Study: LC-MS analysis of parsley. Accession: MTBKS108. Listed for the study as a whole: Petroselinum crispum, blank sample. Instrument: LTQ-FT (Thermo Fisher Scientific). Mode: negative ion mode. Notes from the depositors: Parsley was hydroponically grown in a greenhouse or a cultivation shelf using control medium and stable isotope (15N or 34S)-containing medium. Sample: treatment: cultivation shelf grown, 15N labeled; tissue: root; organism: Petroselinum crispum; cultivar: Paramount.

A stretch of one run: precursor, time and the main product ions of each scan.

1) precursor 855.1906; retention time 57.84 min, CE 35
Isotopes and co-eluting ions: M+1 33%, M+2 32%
837.2354 | 100
563.2167 | 43
545.2522 | 32
836.1725 | 28
597.3058 | 23
811.4131 | 20
310.8880 | 17
544.2885 | 16
619.0854 | 14
725.1691 | 13

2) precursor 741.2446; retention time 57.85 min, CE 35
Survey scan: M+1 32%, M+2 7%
567.2773 | 100
725.3482 | 78
699.3376 | 42
451.1723 | 40
709.4789 | 30
407.1559 | 28
566.2491 | 27
707.2614 | 17
681.3795 | 17
695.0020 | 11

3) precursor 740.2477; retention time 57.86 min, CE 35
564.2184 | 100
722.3593 | 37
696.3885 | 14
308.1608 | 13
704.2569 | 10
578.1910 | 5
274.0971 | 5

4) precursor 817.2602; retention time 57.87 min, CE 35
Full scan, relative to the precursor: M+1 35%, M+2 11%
799.4236 | 100
509.2100 | 56
798.6181 | 39
508.2106 | 16
773.4615 | 11
491.1703 | 9
490.4520 | 7
783.3704 | 7
379.1539 | 6
447.3202 | 5

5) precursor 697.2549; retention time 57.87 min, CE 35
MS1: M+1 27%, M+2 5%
597.3206 | 100
679.3938 | 70
521.1880 | 39
637.2775 | 36
635.2823 | 24
661.4752 | 24
579.4966 | 23
439.4554 | 22
567.2216 | 16
581.3512 | 15

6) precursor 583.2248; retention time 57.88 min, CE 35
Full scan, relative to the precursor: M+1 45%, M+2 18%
565.3261 | 100
539.3778 | 94
507.4283 | 92
309.1809 | 63
275.0613 | 58
307.2535 | 42
431.3855 | 39
423.3148 | 37
257.0911 | 28
521.5561 | 27

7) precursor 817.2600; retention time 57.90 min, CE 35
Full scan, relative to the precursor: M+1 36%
799.3761 | 100
509.2714 | 42
491.2117 | 19
798.3984 | 18
773.1882 | 17
508.3382 | 8
783.4107 | 8
780.9824 | 6
421.1963 | 6
541.2946 | 5

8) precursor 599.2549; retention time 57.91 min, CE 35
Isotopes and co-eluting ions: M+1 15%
275.2655 | 100
580.4385 | 78
257.0158 | 57
563.4330 | 50
309.1934 | 41
581.3106 | 40
307.2534 | 32
579.7748 | 24
419.2186 | 17
323.1506 | 16

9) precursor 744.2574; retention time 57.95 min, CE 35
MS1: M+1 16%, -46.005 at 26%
451.2211 | 100
700.4968 | 81
726.3428 | 78
710.2245 | 58
452.2660 | 52
407.1248 | 50
408.1837 | 31
725.3638 | 31
433.2762 | 24
485.1414 | 22

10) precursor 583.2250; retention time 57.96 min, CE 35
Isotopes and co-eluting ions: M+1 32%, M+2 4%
539.2987 | 100
565.4169 | 96
309.1193 | 83
431.1882 | 37
507.3251 | 36
423.4376 | 29
275.2018 | 27
521.3561 | 26
307.1375 | 25
437.4032 | 21

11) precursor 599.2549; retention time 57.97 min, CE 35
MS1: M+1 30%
275.2104 | 100
307.0439 | 71
580.3466 | 51
257.1560 | 51
563.3594 | 47
581.2995 | 44
567.3546 | 39
309.1624 | 32
323.1452 | 20
213.2229 | 14

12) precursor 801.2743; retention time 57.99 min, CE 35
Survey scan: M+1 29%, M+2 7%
509.2448 | 100
491.1326 | 51
783.2885 | 46
543.2237 | 25
510.2227 | 22
784.3313 | 19
421.1523 | 14
447.1731 | 11
379.2537 | 11
492.2271 | 10

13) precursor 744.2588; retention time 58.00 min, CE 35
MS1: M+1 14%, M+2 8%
726.3680 | 100
700.3594 | 82
451.1795 | 68
710.3221 | 49
452.2477 | 45
408.2493 | 35
407.2209 | 32
374.2696 | 26
373.1966 | 25
433.2288 | 21

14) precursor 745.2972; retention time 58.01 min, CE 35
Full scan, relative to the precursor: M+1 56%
701.4230 | 100
727.2119 | 41
683.3954 | 15
469.2005 | 11
275.1127 | 10
257.1605 | 9
615.3331 | 8
669.3981 | 7
711.3699 | 7
451.2339 | 6

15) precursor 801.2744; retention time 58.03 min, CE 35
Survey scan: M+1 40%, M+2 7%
509.1600 | 100
491.2118 | 49
783.3552 | 41
510.1930 | 21
543.2534 | 21
784.4075 | 20
421.1918 | 13
447.2150 | 11
671.3577 | 10
492.3047 | 10

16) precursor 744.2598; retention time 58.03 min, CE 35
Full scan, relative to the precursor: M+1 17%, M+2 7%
451.2270 | 100
407.2396 | 53
725.2532 | 46
709.3823 | 40
726.2422 | 38
700.3391 | 38
485.2025 | 37
373.3137 | 28
433.1332 | 27
710.4228 | 26

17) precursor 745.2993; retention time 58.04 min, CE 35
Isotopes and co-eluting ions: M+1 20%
701.3288 | 100
727.3135 | 39
683.4464 | 24
469.1586 | 10
669.4234 | 9
257.1629 | 8
571.3826 | 6
451.2024 | 5
373.1130 | 5
275.1923 | 5

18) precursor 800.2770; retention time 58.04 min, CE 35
508.2538 | 100
781.3414 | 81
782.3726 | 78
490.1580 | 74
766.4260 | 18
509.2701 | 18
756.4507 | 17
420.2309 | 16
507.2491 | 16
472.2363 | 16

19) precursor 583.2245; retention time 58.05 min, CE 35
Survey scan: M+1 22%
565.4126 | 100
431.2213 | 84
539.4611 | 68
285.1128 | 44
275.1658 | 43
309.1431 | 41
437.2804 | 40
507.3835 | 39
413.1996 | 28
307.2819 | 27

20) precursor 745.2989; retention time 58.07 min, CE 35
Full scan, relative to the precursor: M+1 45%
701.3347 | 100
727.4123 | 39
683.4396 | 14
469.1265 | 8
726.4954 | 8
451.2065 | 7
257.1097 | 6
275.2033 | 6
571.4124 | 6
669.3549 | 6

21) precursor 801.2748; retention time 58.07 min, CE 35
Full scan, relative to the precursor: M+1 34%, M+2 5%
509.2363 | 100
783.2789 | 47
491.1746 | 41
543.2292 | 23
784.3990 | 22
510.2873 | 18
457.1627 | 12
767.1771 | 11
421.2422 | 11
447.2796 | 9

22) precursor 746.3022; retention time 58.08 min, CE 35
702.3677 | 100
728.4185 | 44
701.3187 | 21
684.4147 | 18
470.3635 | 11
727.2085 | 11
257.1653 | 10
572.3452 | 8
670.4833 | 7
469.3112 | 5

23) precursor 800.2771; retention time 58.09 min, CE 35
508.3189 | 100
782.3499 | 87
781.3110 | 56
490.1879 | 56
755.4506 | 29
420.3391 | 29
542.3368 | 26
669.4387 | 25
456.1724 | 20
474.2859 | 17

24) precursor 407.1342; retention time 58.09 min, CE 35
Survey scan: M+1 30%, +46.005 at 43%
203.0425 | 100
311.0587 | 98
389.2419 | 68
327.0552 | 63
363.2315 | 27
292.8058 | 23
245.1638 | 17
333.2174 | 17
361.2934 | 16
275.0063 | 12

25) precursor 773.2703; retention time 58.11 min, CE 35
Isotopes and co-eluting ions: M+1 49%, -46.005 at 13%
755.1379 | 100
673.3209 | 91
741.2967 | 57
697.2704 | 55
655.4323 | 45
597.3610 | 43
309.1866 | 40
737.2151 | 38
641.3217 | 31
729.1977 | 30

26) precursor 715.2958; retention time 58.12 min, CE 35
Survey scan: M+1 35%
696.6760 | 100
697.5534 | 89
671.5344 | 59
309.1152 | 47
692.5544 | 41
529.2370 | 39
685.5238 | 29
627.3114 | 24
495.2632 | 22
695.6085 | 20

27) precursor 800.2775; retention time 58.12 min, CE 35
508.2509 | 100
781.2807 | 60
782.3322 | 58
490.2654 | 50
542.2570 | 23
748.2151 | 20
507.1631 | 19
420.3314 | 17
446.2048 | 17
755.4017 | 17

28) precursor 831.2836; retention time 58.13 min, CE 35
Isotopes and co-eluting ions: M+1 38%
509.2154 | 100
813.3190 | 77
799.3240 | 74
787.3407 | 39
491.2936 | 20
798.3536 | 19
812.3420 | 19
701.4764 | 19
327.1640 | 16
508.2421 | 16

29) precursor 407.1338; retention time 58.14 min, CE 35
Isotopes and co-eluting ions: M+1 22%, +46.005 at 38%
311.0096 | 100
203.0531 | 58
389.4517 | 49
327.0302 | 43
362.9902 | 31
293.1628 | 12
390.2625 | 12
361.2874 | 11
312.1138 | 9
360.4325 | 9

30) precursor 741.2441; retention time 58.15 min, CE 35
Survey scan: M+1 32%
724.3210 | 100
642.3699 | 37
309.1034 | 34
698.2246 | 26
706.2657 | 23
624.2824 | 22
712.2781 | 16
310.1707 | 15
680.1794 | 10
450.3085 | 10

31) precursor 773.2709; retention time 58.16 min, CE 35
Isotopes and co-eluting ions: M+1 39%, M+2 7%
673.3661 | 100
655.3024 | 59
741.2405 | 59
755.2725 | 58
641.2182 | 56
407.3536 | 34
697.2190 | 33
309.1859 | 33
623.3458 | 31
597.1528 | 24

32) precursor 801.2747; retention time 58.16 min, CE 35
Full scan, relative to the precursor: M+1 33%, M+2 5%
509.2340 | 100
510.2755 | 96
784.2844 | 80
785.2836 | 49
491.2047 | 49
492.1538 | 38
544.1873 | 32
511.1782 | 28
421.2690 | 23
543.1627 | 21

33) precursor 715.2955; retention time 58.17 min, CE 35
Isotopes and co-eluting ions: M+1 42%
697.0273 | 100
529.3905 | 94
309.2942 | 68
671.6291 | 66
593.4787 | 34
670.8128 | 34
545.3618 | 24
633.4716 | 22
678.3614 | 21
511.3153 | 21

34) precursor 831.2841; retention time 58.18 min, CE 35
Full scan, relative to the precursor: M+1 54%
799.2974 | 100
813.5020 | 97
509.2712 | 77
781.2642 | 34
755.3742 | 32
491.3405 | 29
812.7676 | 26
669.3649 | 25
811.9825 | 24
786.8568 | 23

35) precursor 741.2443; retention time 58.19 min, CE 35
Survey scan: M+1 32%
724.2006 | 100
642.4050 | 61
624.2933 | 52
309.1597 | 40
706.2612 | 28
723.2440 | 28
641.2936 | 26
623.2402 | 21
310.1045 | 20
698.2177 | 20

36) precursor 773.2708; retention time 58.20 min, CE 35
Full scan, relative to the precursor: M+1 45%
673.3185 | 100
641.3312 | 72
741.2824 | 71
655.3234 | 68
755.2954 | 49
309.1624 | 45
623.2705 | 36
737.4377 | 28
723.1216 | 19
697.2990 | 18

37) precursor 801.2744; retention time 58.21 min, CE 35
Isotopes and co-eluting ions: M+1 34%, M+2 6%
509.2319 | 100
784.3350 | 92
510.2791 | 85
491.2453 | 45
492.3470 | 43
785.3060 | 40
511.2126 | 33
544.2012 | 23
421.2586 | 20
447.1051 | 17

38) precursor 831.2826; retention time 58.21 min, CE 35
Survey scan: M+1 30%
799.3009 | 100
813.3877 | 100
509.2802 | 53
812.6013 | 33
781.3193 | 30
787.2888 | 29
755.5274 | 22
491.3450 | 20
798.3769 | 17
457.2916 | 16

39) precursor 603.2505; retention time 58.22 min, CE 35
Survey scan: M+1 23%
309.2247 | 100
585.2700 | 12
255.0715 | 7
557.5543 | 5
405.1689 | 5

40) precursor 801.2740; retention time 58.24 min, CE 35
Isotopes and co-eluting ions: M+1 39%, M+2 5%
509.3411 | 100
783.4480 | 73
491.2794 | 66
543.2489 | 34
447.1889 | 25
508.3022 | 25
782.5674 | 24
421.2123 | 19
490.1738 | 16
256.9947 | 15

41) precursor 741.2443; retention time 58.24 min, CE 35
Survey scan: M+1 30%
642.2820 | 100
724.3190 | 81
309.0588 | 63
624.3036 | 51
641.3046 | 45
723.3536 | 39
406.2322 | 27
623.3248 | 27
706.4606 | 26
712.2492 | 20

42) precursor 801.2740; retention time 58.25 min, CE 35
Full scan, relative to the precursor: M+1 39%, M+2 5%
784.3331 | 100
510.2381 | 88
785.3736 | 83
509.2095 | 82
491.2546 | 67
492.2437 | 45
511.3111 | 44
544.2125 | 31
543.2654 | 26
545.3118 | 21

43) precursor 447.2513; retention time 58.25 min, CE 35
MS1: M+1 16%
279.2525 | 100

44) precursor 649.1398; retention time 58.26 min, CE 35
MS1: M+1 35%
605.2697 | 100
631.0925 | 11
275.1779 | 8
588.9559 | 6
583.7888 | 5
632.6689 | 5
399.4914 | 5
277.0831 | 5
575.0549 | 4
628.6974 | 4

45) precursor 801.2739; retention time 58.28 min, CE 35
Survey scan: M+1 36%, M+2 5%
509.2343 | 100
783.2711 | 84
491.2061 | 83
543.2957 | 48
508.2989 | 37
490.0916 | 32
782.3348 | 29
447.3887 | 25
421.2927 | 24
757.4116 | 22

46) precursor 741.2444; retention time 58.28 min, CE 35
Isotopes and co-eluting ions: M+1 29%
641.2684 | 100
723.2963 | 86
623.1941 | 80
309.1981 | 58
697.1384 | 25
705.2693 | 21
579.3900 | 17
711.3115 | 15
679.2459 | 13
431.2668 | 12

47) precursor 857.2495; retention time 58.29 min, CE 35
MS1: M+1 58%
813.3581 | 100
702.2652 | 15
703.2314 | 11
839.0739 | 8
812.2657 | 7
701.2026 | 6
838.1500 | 6

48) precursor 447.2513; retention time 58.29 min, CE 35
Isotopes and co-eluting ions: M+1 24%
279.2942 | 100

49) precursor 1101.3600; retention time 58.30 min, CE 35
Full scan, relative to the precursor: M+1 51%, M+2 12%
843.2598 | 100
1083.6565 | 11
809.1472 | 8
825.3571 | 7
1057.5352 | 5
509.2661 | 4

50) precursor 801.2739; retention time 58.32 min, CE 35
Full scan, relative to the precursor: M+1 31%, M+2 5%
509.2355 | 100
783.2931 | 69
491.2861 | 61
543.2868 | 40
508.2483 | 29
447.2001 | 24
782.3812 | 23
421.3229 | 16
257.0643 | 15
671.3425 | 14

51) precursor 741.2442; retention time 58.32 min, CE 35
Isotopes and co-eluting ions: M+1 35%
623.2791 | 100
641.3674 | 98
723.2022 | 98
309.2183 | 72
705.2100 | 22
697.3619 | 20
579.3199 | 19
711.2216 | 19
640.7361 | 17
431.2703 | 16

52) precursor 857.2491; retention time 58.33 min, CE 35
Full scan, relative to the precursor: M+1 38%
813.4844 | 100
812.8616 | 21
702.2562 | 12
703.3081 | 11
701.1951 | 5
794.1779 | 4
838.2924 | 4

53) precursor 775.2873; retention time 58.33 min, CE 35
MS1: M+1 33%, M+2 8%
639.4032 | 100
309.1763 | 26
563.3179 | 25
638.6335 | 13
625.3690 | 12
757.2767 | 9
607.1940 | 5
743.2510 | 5
315.2468 | 4

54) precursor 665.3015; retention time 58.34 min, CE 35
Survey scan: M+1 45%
633.3201 | 100
275.1998 | 91
389.3344 | 40
257.1016 | 23
647.3534 | 12
309.2230 | 9
615.3309 | 9
213.1684 | 6
507.1773 | 6
589.3874 | 5

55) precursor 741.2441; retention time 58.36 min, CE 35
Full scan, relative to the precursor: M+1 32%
723.2231 | 100
641.2755 | 90
623.2856 | 69
309.1651 | 55
705.2811 | 25
697.1670 | 23
711.2225 | 15
579.4626 | 14
431.2410 | 13
483.2081 | 11

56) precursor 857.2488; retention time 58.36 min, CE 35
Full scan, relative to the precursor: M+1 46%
813.2424 | 100
702.1721 | 9
703.2499 | 6
838.2692 | 4

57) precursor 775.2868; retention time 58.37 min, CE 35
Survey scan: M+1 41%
639.2499 | 100
309.1078 | 25
563.4239 | 12
625.3005 | 10
757.1763 | 7
562.8205 | 7
315.2637 | 7
607.1714 | 4

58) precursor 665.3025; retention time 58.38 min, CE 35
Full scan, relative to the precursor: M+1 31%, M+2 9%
275.1752 | 100
633.4207 | 75
389.2693 | 49
257.1289 | 29
647.2196 | 18
309.2152 | 7
615.2747 | 7
535.4275 | 5
213.2090 | 4
621.2018 | 4

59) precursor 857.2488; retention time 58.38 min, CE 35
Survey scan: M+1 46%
813.2748 | 100
814.3273 | 26
703.2067 | 6

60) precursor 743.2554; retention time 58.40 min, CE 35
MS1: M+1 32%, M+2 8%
407.2791 | 100
451.2387 | 31
406.1729 | 17
389.1504 | 14
373.2049 | 14
363.2573 | 13
725.1817 | 13
485.2084 | 12
355.2777 | 7
699.4132 | 6
